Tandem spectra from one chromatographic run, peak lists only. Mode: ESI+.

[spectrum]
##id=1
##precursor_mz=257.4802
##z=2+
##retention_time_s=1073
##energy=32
m/z | Abundance
----- | -----
62.3196 | 87
125.0266 | 325
140.0695 | 175
141.0020 | 113
146.9744 | 133
180.9611 | 742
194.9788 | 434
196.9561 | 809
197.9598 | 173
199.8783 | 93
202.8867 | 581
203.8838 | 198
210.9717 | 999
214.9683 | 132
217.8800 | 352
218.8808 | 451
219.8790 | 158
224.9878 | 388
225.0707 | 136
227.4523 | 231
242.9998 | 190
432.2156 | 109

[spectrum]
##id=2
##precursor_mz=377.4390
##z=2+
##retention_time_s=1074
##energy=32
m/z | Abundance
----- | -----
202.8759 | 152
218.8685 | 125
260.9320 | 175
278.9431 | 257
290.9603 | 102
296.9526 | 420
298.9466 | 173
314.9625 | 144
316.9617 | 253
328.3983 | 158
328.9031 | 195
340.4004 | 412
340.9057 | 208
346.9181 | 150
347.9136 | 104
348.9133 | 144
349.4086 | 999
349.9090 | 526
356.4207 | 220
356.9196 | 116
358.4138 | 300
362.9094 | 104

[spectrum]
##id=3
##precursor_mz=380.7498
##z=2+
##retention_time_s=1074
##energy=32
m/z | Abundance
----- | -----
55.1428 | 89
86.0967 | 142
100.1131 | 293
113.9495 | 95
184.0736 | 999
190.4100 | 120
206.8191 | 95
221.1604 | 99
259.0003 | 121
371.7479 | 345
372.2571 | 138

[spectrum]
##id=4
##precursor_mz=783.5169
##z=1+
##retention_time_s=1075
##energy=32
m/z | Abundance
----- | -----
86.0965 | 393
104.1068 | 49
146.9816 | 401
167.0116 | 34
184.0736 | 151
394.4501 | 36
424.8738 | 101
464.4186 | 35
542.4915 | 999
542.6715 | 32
666.4841 | 550
725.5554 | 699

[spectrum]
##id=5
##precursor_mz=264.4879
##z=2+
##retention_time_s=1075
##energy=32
m/z | Abundance
----- | -----
57.9350 | 62
74.9376 | 88
96.9373 | 100
128.9637 | 65
135.9708 | 62
146.9743 | 213
206.8678 | 79
208.8813 | 73
209.8762 | 111
210.8826 | 108
220.4449 | 212
227.4517 | 999
227.9518 | 364
229.4487 | 116
229.9532 | 72
234.4596 | 465
234.9603 | 202
236.4565 | 413
236.9564 | 150
243.4647 | 130
243.9655 | 65
289.9157 | 122

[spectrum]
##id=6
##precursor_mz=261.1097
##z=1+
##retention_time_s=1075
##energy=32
m/z | Abundance
----- | -----
51.9402 | 206
67.9350 | 250
84.9368 | 166
102.9480 | 197
133.9751 | 177
187.0280 | 183
202.8674 | 496
217.0402 | 425
218.8672 | 290
219.8762 | 282
220.8795 | 999
247.0528 | 502

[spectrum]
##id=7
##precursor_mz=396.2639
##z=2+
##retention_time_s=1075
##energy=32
m/z | Abundance
----- | -----
57.0702 | 38
86.0963 | 138
93.0697 | 36
95.0853 | 37
125.0004 | 53
159.1254 | 40
184.0734 | 999
256.0034 | 38
259.0003 | 99
264.2665 | 54
293.1516 | 207
293.6571 | 57
294.1589 | 80
300.1581 | 50
311.2109 | 71
370.7442 | 191
371.2462 | 344
371.7446 | 516
380.7496 | 145
387.7582 | 65
496.2476 | 80
558.4054 | 41

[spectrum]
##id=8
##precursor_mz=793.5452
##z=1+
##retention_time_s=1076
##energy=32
m/z | Abundance
----- | -----
74.9459 | 163
86.0966 | 844
104.1078 | 223
146.9824 | 535
184.0728 | 381
264.2696 | 397
486.6814 | 153
542.4974 | 999
666.4877 | 730
716.3690 | 240
725.5501 | 834

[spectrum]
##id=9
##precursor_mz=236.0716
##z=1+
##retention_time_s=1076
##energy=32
m/z | Abundance
----- | -----
51.9403 | 162
75.9355 | 104
80.9479 | 134
83.9302 | 221
89.9516 | 107
106.9436 | 154
106.9638 | 202
107.9615 | 999
108.9592 | 345
119.9509 | 140
125.9716 | 389
127.9675 | 167
130.9431 | 233
147.9909 | 110
174.0065 | 739
175.9969 | 180
176.0219 | 426
189.9573 | 127
193.9990 | 98
207.9666 | 205
208.0472 | 169
221.9548 | 155

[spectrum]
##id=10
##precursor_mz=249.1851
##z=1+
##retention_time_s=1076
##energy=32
m/z | Abundance
----- | -----
52.8976 | 8
96.9375 | 19
115.0750 | 11
116.9846 | 9
144.9559 | 11
146.9722 | 14
147.9906 | 33
161.0979 | 9
163.0407 | 14
175.9843 | 9
189.0077 | 28
193.9963 | 10
203.0282 | 9
209.8766 | 10
217.0076 | 19
227.9518 | 25
233.1535 | 79
235.0182 | 8
249.1861 | 999

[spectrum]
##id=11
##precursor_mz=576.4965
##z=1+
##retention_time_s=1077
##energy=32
m/z | Abundance
----- | -----
64.0505 | 31
64.0591 | 14
144.1102 | 9
144.1376 | 5
576.4967 | 999

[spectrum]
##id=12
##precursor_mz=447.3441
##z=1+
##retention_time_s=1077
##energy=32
m/z | Abundance
----- | -----
80.9491 | 37
91.0550 | 39
149.0254 | 75
184.0755 | 31
195.1022 | 46
302.8004 | 30
430.7204 | 42
431.7146 | 37
447.3499 | 999

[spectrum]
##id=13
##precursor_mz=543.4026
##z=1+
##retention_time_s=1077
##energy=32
m/z | Abundance
----- | -----
60.3740 | 30
60.3806 | 27
76.2397 | 15
79.9086 | 15
481.0745 | 15
543.4020 | 999

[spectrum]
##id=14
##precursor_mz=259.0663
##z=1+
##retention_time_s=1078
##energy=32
m/z | Abundance
----- | -----
51.9404 | 41
58.0655 | 24
67.9353 | 60
84.9378 | 27
167.0190 | 99
170.1180 | 41
171.0149 | 21
183.0161 | 52
185.0294 | 307
185.0621 | 30
197.0298 | 144
201.0259 | 75
201.8664 | 77
203.8814 | 41
213.0253 | 54
215.0400 | 999
218.8685 | 190
219.8767 | 185
220.8838 | 57
227.0504 | 86
231.0384 | 63
245.0509 | 973

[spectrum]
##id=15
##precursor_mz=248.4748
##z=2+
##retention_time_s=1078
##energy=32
m/z | Abundance
----- | -----
96.9385 | 190
99.0435 | 316
146.9756 | 362
147.9902 | 406
159.0643 | 877
163.0401 | 191
175.9896 | 201
186.0074 | 335
188.0237 | 954
189.0081 | 380
193.9959 | 197
203.0266 | 174
217.0078 | 307
220.4458 | 526
227.4533 | 999
227.9538 | 358
229.4510 | 316
233.1546 | 359
234.0312 | 491
234.4604 | 200
236.4579 | 423
289.9223 | 247

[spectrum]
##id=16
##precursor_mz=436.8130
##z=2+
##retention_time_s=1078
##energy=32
m/z | Abundance
----- | -----
86.0957 | 153
176.1184 | 87
184.0740 | 999
259.0015 | 149
427.3134 | 147
427.8105 | 304
428.4445 | 95

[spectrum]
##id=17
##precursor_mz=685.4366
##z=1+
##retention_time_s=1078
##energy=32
m/z | Abundance
----- | -----
184.0741 | 83
184.1065 | 16
215.9024 | 13
265.1011 | 11
317.2103 | 38
382.7371 | 10
462.7081 | 10
685.4332 | 999

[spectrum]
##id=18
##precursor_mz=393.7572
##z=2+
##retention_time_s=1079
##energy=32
m/z | Abundance
----- | -----
60.0813 | 27
86.0964 | 131
95.0861 | 23
102.0921 | 23
104.1075 | 31
124.9999 | 51
184.0735 | 999
185.0771 | 38
251.1223 | 43
251.6250 | 29
259.0018 | 104
260.2377 | 28
262.2523 | 81
273.9997 | 25
277.0112 | 21
318.1756 | 41
383.7503 | 20
384.2535 | 66
384.7528 | 476
385.2535 | 189
393.7589 | 82
584.4316 | 23

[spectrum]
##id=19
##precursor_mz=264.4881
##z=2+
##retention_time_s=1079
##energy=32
m/z | Abundance
----- | -----
57.9351 | 70
74.9376 | 110
96.9374 | 88
128.9641 | 93
146.9748 | 189
206.8693 | 63
208.8812 | 65
209.8787 | 71
210.8781 | 63
218.4482 | 73
218.9530 | 63
220.4444 | 279
220.9442 | 69
227.4516 | 999
227.9518 | 313
229.4476 | 110
234.4595 | 471
234.9609 | 157
236.4570 | 456
236.9580 | 96
243.4655 | 168
289.9176 | 158

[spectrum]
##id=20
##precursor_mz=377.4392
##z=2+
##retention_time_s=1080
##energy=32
m/z | Abundance
----- | -----
90.9769 | 117
201.8639 | 107
202.8717 | 197
260.9324 | 109
278.9405 | 200
296.9537 | 275
298.9499 | 121
310.9679 | 105
316.9582 | 219
321.3765 | 185
328.4041 | 195
328.9028 | 130
337.4063 | 112
337.9107 | 95
340.4020 | 416
340.9038 | 202
348.9098 | 114
349.4078 | 999
349.9038 | 524
356.4175 | 246
358.4103 | 233
358.9151 | 120

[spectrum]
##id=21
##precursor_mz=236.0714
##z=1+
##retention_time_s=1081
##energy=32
m/z | Abundance
----- | -----
51.9404 | 159
75.9355 | 105
83.9301 | 170
89.9511 | 96
104.9495 | 113
105.0339 | 203
106.9641 | 164
107.9618 | 999
108.9601 | 224
119.9521 | 89
125.9714 | 323
127.9686 | 202
130.9442 | 157
174.0063 | 775
175.9986 | 230
176.0233 | 358
189.9574 | 125
193.9987 | 134
207.9678 | 163
208.0498 | 147
221.9554 | 172
221.9963 | 133

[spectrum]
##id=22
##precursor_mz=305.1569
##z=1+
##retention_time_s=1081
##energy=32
m/z | Abundance
----- | -----
51.9402 | 78
67.9350 | 140
84.9380 | 45
102.9482 | 31
201.8658 | 176
202.8733 | 385
203.8802 | 129
216.8905 | 75
217.8571 | 42
218.8682 | 467
219.8755 | 171
220.8839 | 594
221.8858 | 64
230.8669 | 48
232.8813 | 34
234.8999 | 94
242.9046 | 79
272.9496 | 31
276.8496 | 30
277.8501 | 31
290.9631 | 172
305.1583 | 999

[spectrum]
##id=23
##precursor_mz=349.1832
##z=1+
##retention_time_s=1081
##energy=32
m/z | Abundance
----- | -----
57.9352 | 7
80.9476 | 13
139.0156 | 23
196.9787 | 8
199.8712 | 7
200.8788 | 44
216.8739 | 33
218.8910 | 39
250.9684 | 11
268.9876 | 12
272.9819 | 75
302.7975 | 12
302.9474 | 47
320.9594 | 66
338.9672 | 8
349.1831 | 999

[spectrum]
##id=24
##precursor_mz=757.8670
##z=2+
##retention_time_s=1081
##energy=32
m/z | Abundance
----- | -----
125.0002 | 52
146.9816 | 30
184.0734 | 999
185.0767 | 80
291.8085 | 26
372.7166 | 23
374.7257 | 30
405.8733 | 35
435.9184 | 34
437.9265 | 24
439.9170 | 63
552.8696 | 22
568.8777 | 25
584.9084 | 25
594.8936 | 70
596.8991 | 56
598.8912 | 177
599.9026 | 27
612.9081 | 105
698.4696 | 26
757.8641 | 202
916.8270 | 47

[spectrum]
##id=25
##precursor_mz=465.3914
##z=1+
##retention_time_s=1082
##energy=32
m/z | Abundance
----- | -----
80.9482 | 30
90.9786 | 23
203.8800 | 20
215.8320 | 28
218.0596 | 28
232.0753 | 32
246.0918 | 32
289.9170 | 20
329.0338 | 21
405.1266 | 61
423.1360 | 74
424.1426 | 29
454.9031 | 27
465.3918 | 999

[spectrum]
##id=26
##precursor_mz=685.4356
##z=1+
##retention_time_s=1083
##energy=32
m/z | Abundance
----- | -----
86.0969 | 13
184.0730 | 59
205.9849 | 9
317.2082 | 27
685.4337 | 999

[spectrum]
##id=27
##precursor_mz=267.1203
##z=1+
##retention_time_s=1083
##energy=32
m/z | Abundance
----- | -----
58.9429 | 32
74.9376 | 87
75.9455 | 36
80.9478 | 30
88.9531 | 32
91.9403 | 81
92.9486 | 80
101.0961 | 31
104.9481 | 438
106.9638 | 999
107.9614 | 29
108.9603 | 37
116.9476 | 69
118.9638 | 171
120.9794 | 160
124.9745 | 73
202.9453 | 46
220.9565 | 630
234.9715 | 129
238.9669 | 519
252.9832 | 77
267.1175 | 101

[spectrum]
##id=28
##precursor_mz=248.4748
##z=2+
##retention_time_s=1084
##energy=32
m/z | Abundance
----- | -----
96.9374 | 161
99.0442 | 169
146.9747 | 470
147.9904 | 422
152.9850 | 149
159.0650 | 728
186.0071 | 244
188.0227 | 783
189.0077 | 379
202.0311 | 152
220.0386 | 170
220.4444 | 540
220.9448 | 171
227.4513 | 999
227.9506 | 288
229.4482 | 254
233.1529 | 356
234.0309 | 355
235.0145 | 178
236.4564 | 402
236.9579 | 224
289.9165 | 226

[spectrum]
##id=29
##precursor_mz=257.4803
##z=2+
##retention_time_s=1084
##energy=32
m/z | Abundance
----- | -----
67.9348 | 133
80.9475 | 149
125.0265 | 458
140.0673 | 161
180.9613 | 756
194.9770 | 530
196.9544 | 723
197.9564 | 133
199.8752 | 179
200.8965 | 135
201.8714 | 174
202.8875 | 543
203.8837 | 169
210.9728 | 999
216.8749 | 139
217.8833 | 370
218.8819 | 470
224.9868 | 374
227.4523 | 309
228.9825 | 142
236.4540 | 213
243.0011 | 185

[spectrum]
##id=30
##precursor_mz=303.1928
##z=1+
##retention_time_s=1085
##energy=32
m/z | Abundance
----- | -----
65.9402 | 123
80.9474 | 141
199.8716 | 191
200.8782 | 587
201.8842 | 215
202.8841 | 137
214.8766 | 126
216.8738 | 705
217.8803 | 226
218.8896 | 999
226.8804 | 132
230.8751 | 145
231.8734 | 140
232.8939 | 367
244.8898 | 668
256.8924 | 334
257.8435 | 202
260.8876 | 157
271.1519 | 197
274.9047 | 944
275.8512 | 233
288.9689 | 207

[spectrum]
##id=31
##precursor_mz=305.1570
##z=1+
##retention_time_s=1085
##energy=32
m/z | Abundance
----- | -----
51.9403 | 82
67.9350 | 141
84.9379 | 48
102.9483 | 35
184.8644 | 38
201.8654 | 176
202.8733 | 415
203.8797 | 126
216.8891 | 68
217.8562 | 45
218.8680 | 446
219.8746 | 161
220.8839 | 598
221.8844 | 61
230.8660 | 44
232.8824 | 32
234.8997 | 93
236.8782 | 26
242.9050 | 91
272.9518 | 29
290.9618 | 158
305.1578 | 999

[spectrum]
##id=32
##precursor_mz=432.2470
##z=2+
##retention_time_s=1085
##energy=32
m/z | Abundance
----- | -----
71.0731 | 54
86.0965 | 466
95.0858 | 32
98.9844 | 31
125.0003 | 170
140.9850 | 48
155.9619 | 118
163.0156 | 190
168.9671 | 33
169.9776 | 63
181.0268 | 53
184.0735 | 420
189.0069 | 70
190.0041 | 46
191.0017 | 35
195.9937 | 31
212.0226 | 31
386.1682 | 98
419.2511 | 109
478.3295 | 999
479.3350 | 222
550.3273 | 48

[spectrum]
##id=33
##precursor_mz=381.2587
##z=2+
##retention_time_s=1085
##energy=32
m/z | Abundance
----- | -----
86.0968 | 116
100.1122 | 151
184.0746 | 999
235.0263 | 167
371.7553 | 307
373.7921 | 200

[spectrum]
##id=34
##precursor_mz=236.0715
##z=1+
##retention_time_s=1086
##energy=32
m/z | Abundance
----- | -----
51.9404 | 172
75.9356 | 121
83.9298 | 171
105.0337 | 143
106.9436 | 114
106.9639 | 152
107.9616 | 999
108.9593 | 221
121.9776 | 83
125.9720 | 329
127.9678 | 180
130.9436 | 153
174.0060 | 750
175.9971 | 190
176.0227 | 374
189.9570 | 170
193.9992 | 142
204.0177 | 89
207.9673 | 152
208.0470 | 158
221.9563 | 116
222.0289 | 134

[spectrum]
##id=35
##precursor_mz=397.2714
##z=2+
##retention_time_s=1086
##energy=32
m/z | Abundance
----- | -----
57.0704 | 48
71.0857 | 52
86.0963 | 114
125.0006 | 48
184.0736 | 866
256.0014 | 38
258.9995 | 95
261.6351 | 217
264.2678 | 46
273.9979 | 39
274.9975 | 42
277.6436 | 42
294.1575 | 40
370.7387 | 42
371.7490 | 201
372.2496 | 58
372.7501 | 97
380.7603 | 178
381.2590 | 722
381.7579 | 999
382.2574 | 85
390.7560 | 40

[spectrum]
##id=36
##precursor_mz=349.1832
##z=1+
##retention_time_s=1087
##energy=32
m/z | Abundance
----- | -----
57.9354 | 7
80.9479 | 9
134.8390 | 7
139.0147 | 14
199.8709 | 9
200.8794 | 48
216.8748 | 37
218.8889 | 44
272.9816 | 66
302.9472 | 58
320.9592 | 67
338.9657 | 13
349.1827 | 999

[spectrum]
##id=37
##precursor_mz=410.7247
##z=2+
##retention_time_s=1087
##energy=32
m/z | Abundance
----- | -----
67.0544 | 221
71.0860 | 246
78.9691 | 218
80.9479 | 612
81.0701 | 400
83.0857 | 305
86.0953 | 255
90.9758 | 204
91.0542 | 257
95.0853 | 335
128.5293 | 211
184.0747 | 999
184.2337 | 201
216.9526 | 234
259.0045 | 251
378.2527 | 291
378.7490 | 596
379.2500 | 302
383.1688 | 312
384.1641 | 363
394.7621 | 243
465.3436 | 224

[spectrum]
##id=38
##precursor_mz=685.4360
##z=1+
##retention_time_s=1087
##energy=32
m/z | Abundance
----- | -----
82.9435 | 12
184.0733 | 40
219.0560 | 14
317.2096 | 31
685.4336 | 999

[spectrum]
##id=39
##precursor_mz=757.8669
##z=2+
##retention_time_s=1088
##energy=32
m/z | Abundance
----- | -----
124.9997 | 54
184.0735 | 999
291.8077 | 15
302.7935 | 13
303.8077 | 12
307.8011 | 12
372.7158 | 11
374.7295 | 14
405.8734 | 18
435.9242 | 16
439.9175 | 40
453.9250 | 14
584.8999 | 20
594.8997 | 33
596.8982 | 27
598.8910 | 109
599.8939 | 29
612.9030 | 49
613.9019 | 16
757.8648 | 79
916.8331 | 23
917.8346 | 17

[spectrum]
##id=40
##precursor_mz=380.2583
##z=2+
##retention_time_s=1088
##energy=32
m/z | Abundance
----- | -----
57.9352 | 97
61.2708 | 84
80.9481 | 112
100.1122 | 999
100.1396 | 78
172.0395 | 86
184.0763 | 117
221.1560 | 142
351.4168 | 104

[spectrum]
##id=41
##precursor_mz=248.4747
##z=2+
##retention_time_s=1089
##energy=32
m/z | Abundance
----- | -----
99.0434 | 336
115.0756 | 183
128.9637 | 170
146.9741 | 544
147.9898 | 353
159.0643 | 724
186.0055 | 299
188.0231 | 728
189.0068 | 345
193.9986 | 170
206.0332 | 185
216.0181 | 255
217.0068 | 272
220.4441 | 454
227.4521 | 999
227.9529 | 383
229.4487 | 224
233.1516 | 298
234.0261 | 389
236.4556 | 431
236.9573 | 170
289.9193 | 279

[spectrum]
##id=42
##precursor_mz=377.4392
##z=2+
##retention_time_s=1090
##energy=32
m/z | Abundance
----- | -----
202.8716 | 125
218.8681 | 118
260.9318 | 124
278.9437 | 171
296.9540 | 240
297.2379 | 115
310.9691 | 126
314.9634 | 105
316.9611 | 164
328.3990 | 183
328.9043 | 155
337.4070 | 109
340.4040 | 418
347.4073 | 193
347.9125 | 107
348.9091 | 169
349.4081 | 999
349.9069 | 433
356.4160 | 221
358.4122 | 191
358.9129 | 137
362.8987 | 108

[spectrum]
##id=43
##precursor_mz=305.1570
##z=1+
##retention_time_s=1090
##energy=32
m/z | Abundance
----- | -----
51.9403 | 85
67.9351 | 146
84.9378 | 45
102.9488 | 34
184.8641 | 35
201.8656 | 161
202.8733 | 377
203.8794 | 120
216.8896 | 72
217.8571 | 38
218.8681 | 461
219.8748 | 161
220.8839 | 592
221.8836 | 57
230.8661 | 46
232.8821 | 41
234.9000 | 96
242.9056 | 79
272.9489 | 31
277.8522 | 26
290.9624 | 168
305.1580 | 999

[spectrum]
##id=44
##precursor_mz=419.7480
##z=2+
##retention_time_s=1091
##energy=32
m/z | Abundance
----- | -----
71.0855 | 472
85.1013 | 317
86.0963 | 374
107.0492 | 395
125.0000 | 145
149.0235 | 765
149.0617 | 150
163.0141 | 365
184.0726 | 391
202.8734 | 89
215.6028 | 133
218.8639 | 83
296.9579 | 85
302.8120 | 84
359.1631 | 117
362.1671 | 133
390.9341 | 139
419.7458 | 92
472.7423 | 80
478.3294 | 999
479.3314 | 161
526.3253 | 84

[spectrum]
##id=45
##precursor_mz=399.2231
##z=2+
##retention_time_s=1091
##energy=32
m/z | Abundance
----- | -----
57.0704 | 214
64.9792 | 130
69.0700 | 224
81.0458 | 144
81.4038 | 159
86.0963 | 164
95.0850 | 160
105.0321 | 165
114.6617 | 135
124.2016 | 141
142.9398 | 210
216.9566 | 190
302.7703 | 222
319.1929 | 999
337.2036 | 324
358.5272 | 168
362.1649 | 206
442.2443 | 150
478.3266 | 792
479.3332 | 229

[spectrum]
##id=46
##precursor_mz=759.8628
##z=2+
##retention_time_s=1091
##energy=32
m/z | Abundance
----- | -----
124.9999 | 60
184.0735 | 999
185.0764 | 165
186.0778 | 18

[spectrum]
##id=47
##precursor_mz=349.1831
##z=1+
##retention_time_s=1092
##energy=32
m/z | Abundance
----- | -----
67.9344 | 8
82.9430 | 9
139.0155 | 14
199.8710 | 13
200.8792 | 61
201.8878 | 8
216.8733 | 45
218.8909 | 47
226.8100 | 8
232.9022 | 12
272.9824 | 60
302.9464 | 56
320.9614 | 71
338.9676 | 7
349.1832 | 999

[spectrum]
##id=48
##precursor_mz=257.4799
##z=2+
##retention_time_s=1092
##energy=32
m/z | Abundance
----- | -----
80.9468 | 138
87.0799 | 128
125.0262 | 371
144.9595 | 106
166.9459 | 188
180.9606 | 704
194.9790 | 485
196.9566 | 756
197.9572 | 138
200.8964 | 115
202.8862 | 405
203.8814 | 141
210.9727 | 999
214.9664 | 200
215.8831 | 140
217.8827 | 370
218.8835 | 294
219.8803 | 238
224.9883 | 325
225.0715 | 139
227.4525 | 233
302.8159 | 103

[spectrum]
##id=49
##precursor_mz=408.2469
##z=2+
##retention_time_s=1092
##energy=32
m/z | Abundance
----- | -----
86.0965 | 465
125.0001 | 164
155.9627 | 53
163.0161 | 210
170.9951 | 66
171.9941 | 58
174.9905 | 53
184.0731 | 229
189.0046 | 92
190.0055 | 92
225.0434 | 63
226.0423 | 65
240.0559 | 63
335.1567 | 55
336.1616 | 54
337.1678 | 151
338.1647 | 495
339.1683 | 79
419.2606 | 92
478.3286 | 999
479.3336 | 201
502.3322 | 117

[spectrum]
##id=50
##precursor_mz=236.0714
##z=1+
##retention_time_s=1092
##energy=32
m/z | Abundance
----- | -----
51.9404 | 157
75.9354 | 117
83.9298 | 195
101.9406 | 120
105.0338 | 96
106.9442 | 95
106.9640 | 151
107.9616 | 999
108.9594 | 178
119.9503 | 122
125.9723 | 419
127.9677 | 136
130.9436 | 177
174.0058 | 799
175.9983 | 262
176.0230 | 361
189.9572 | 152
194.0003 | 133
207.9668 | 159
208.0504 | 95
221.9569 | 150
222.0314 | 95

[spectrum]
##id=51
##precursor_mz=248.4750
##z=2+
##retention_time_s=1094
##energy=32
m/z | Abundance
----- | -----
96.9380 | 201
99.0446 | 201
114.0636 | 139
146.9749 | 313
147.9907 | 339
159.0652 | 573
188.0233 | 575
189.0064 | 231
202.0348 | 239
205.0021 | 142
216.0198 | 138
217.0069 | 158
220.4442 | 464
227.4530 | 999
227.9509 | 350
229.4501 | 295
233.1552 | 225
234.0284 | 443
235.0202 | 145
236.4565 | 473
236.9564 | 158
289.9169 | 214

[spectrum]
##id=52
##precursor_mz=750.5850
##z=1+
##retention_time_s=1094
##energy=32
m/z | Abundance
----- | -----
184.0735 | 10
570.5255 | 9
588.5206 | 7
750.5859 | 999

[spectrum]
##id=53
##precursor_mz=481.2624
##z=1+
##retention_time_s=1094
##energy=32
m/z | Abundance
----- | -----
64.9779 | 26
80.9476 | 35
203.8811 | 37
302.7933 | 49
311.0828 | 30
419.8612 | 37
481.2616 | 999

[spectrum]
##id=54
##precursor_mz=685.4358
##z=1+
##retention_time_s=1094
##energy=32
m/z | Abundance
----- | -----
66.9978 | 12
82.0637 | 12
90.9760 | 12
184.0718 | 33
224.2513 | 11
290.9487 | 11
302.7758 | 16
317.2078 | 29
393.0173 | 12
685.4324 | 999

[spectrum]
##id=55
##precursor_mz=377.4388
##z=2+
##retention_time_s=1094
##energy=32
m/z | Abundance
----- | -----
202.8742 | 123
260.9334 | 110
278.9443 | 217
296.9522 | 253
302.7856 | 119
310.9677 | 95
316.9584 | 126
321.3794 | 132
328.4010 | 103
328.9027 | 114
334.3893 | 83
337.9091 | 83
340.4048 | 215
340.9052 | 233
346.9171 | 105
347.4097 | 123
348.9114 | 173
349.4077 | 999
349.9029 | 358
356.4163 | 177
358.4117 | 228
358.9134 | 109

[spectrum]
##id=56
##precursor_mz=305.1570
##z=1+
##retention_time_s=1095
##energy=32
m/z | Abundance
----- | -----
51.9404 | 75
67.9350 | 143
84.9380 | 40
102.9480 | 30
201.8656 | 173
202.8734 | 379
203.8800 | 122
216.8901 | 65
217.8573 | 49
218.8685 | 460
219.8747 | 167
220.8839 | 607
221.8845 | 66
230.8674 | 48
232.8824 | 33
234.8994 | 104
242.9051 | 82
272.9474 | 32
276.8515 | 29
277.8537 | 32
290.9627 | 176
305.1581 | 999

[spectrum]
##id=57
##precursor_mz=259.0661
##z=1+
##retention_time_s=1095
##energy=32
m/z | Abundance
----- | -----
51.9403 | 37
67.9348 | 62
82.9447 | 32
102.9481 | 33
167.0176 | 115
183.0137 | 50
185.0295 | 309
197.0297 | 138
200.8631 | 29
201.0244 | 77
201.8654 | 105
203.8793 | 50
213.0249 | 64
215.0401 | 970
216.0390 | 29
218.8679 | 211
219.8763 | 205
220.8842 | 46
227.0494 | 96
231.0378 | 59
245.0508 | 999
245.1087 | 36

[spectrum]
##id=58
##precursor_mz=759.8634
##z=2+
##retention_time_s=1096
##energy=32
m/z | Abundance
----- | -----
125.0000 | 53
184.0735 | 999
185.0767 | 150
439.9159 | 12
598.8902 | 30
599.8907 | 10

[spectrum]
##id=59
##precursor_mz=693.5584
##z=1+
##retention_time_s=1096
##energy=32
m/z | Abundance
----- | -----
60.0807 | 24
77.0574 | 38
86.0964 | 80
95.0854 | 32
103.9327 | 19
109.1023 | 35
121.1009 | 25
125.0000 | 68
147.1167 | 43
161.1344 | 36
175.1496 | 25
184.0358 | 39
184.0735 | 999
185.0756 | 117
302.7946 | 35
325.2135 | 563
369.3534 | 45
693.5579 | 887

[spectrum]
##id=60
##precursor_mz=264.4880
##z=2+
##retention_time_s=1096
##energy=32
m/z | Abundance
----- | -----
57.9352 | 55
74.9376 | 96
80.9480 | 57
96.9375 | 85
128.9653 | 87
135.9711 | 57
146.9744 | 192
209.8787 | 66
210.8809 | 72
218.4493 | 68
220.4435 | 209
220.9451 | 74
227.4516 | 999
227.9520 | 322
229.4496 | 129
234.4593 | 450
234.9590 | 158
236.4571 | 461
236.9564 | 170
243.4649 | 142
243.9662 | 63
289.9178 | 151

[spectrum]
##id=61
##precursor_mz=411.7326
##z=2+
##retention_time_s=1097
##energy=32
m/z | Abundance
----- | -----
69.0699 | 462
80.9480 | 861
100.1119 | 999
190.8224 | 525
302.7571 | 536
327.2032 | 671
397.2541 | 482

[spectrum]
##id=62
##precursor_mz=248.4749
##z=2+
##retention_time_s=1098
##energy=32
m/z | Abundance
----- | -----
85.0646 | 120
96.9377 | 192
115.0755 | 158
116.9840 | 110
146.9739 | 257
147.9902 | 298
159.0655 | 562
186.0047 | 216
188.0229 | 493
189.0061 | 261
220.0419 | 184
220.4428 | 327
227.4514 | 999
227.9523 | 293
229.4501 | 324
233.1568 | 257
234.0271 | 312
235.0076 | 114
236.4569 | 373
236.9596 | 143
289.9192 | 255
403.6383 | 118

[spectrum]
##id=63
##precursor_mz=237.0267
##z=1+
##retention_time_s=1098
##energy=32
m/z | Abundance
----- | -----
71.0494 | 236
73.0470 | 161
76.9333 | 132
82.9445 | 127
93.9346 | 97
94.9426 | 110
106.9437 | 514
108.9593 | 999
120.9597 | 133
122.9743 | 91
126.9686 | 93
144.9779 | 70
148.9729 | 90
150.9884 | 111
161.0092 | 100
189.0050 | 83
191.0196 | 164
204.9990 | 81
207.0667 | 154
209.0292 | 116
222.9551 | 178
223.0632 | 670

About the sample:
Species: Homo sapiens
Instrument: Thermo Q Exactive HF-X Orbitrap
Material: seminal plasma
Birth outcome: Live birth
Clinical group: normal semen quality
Sample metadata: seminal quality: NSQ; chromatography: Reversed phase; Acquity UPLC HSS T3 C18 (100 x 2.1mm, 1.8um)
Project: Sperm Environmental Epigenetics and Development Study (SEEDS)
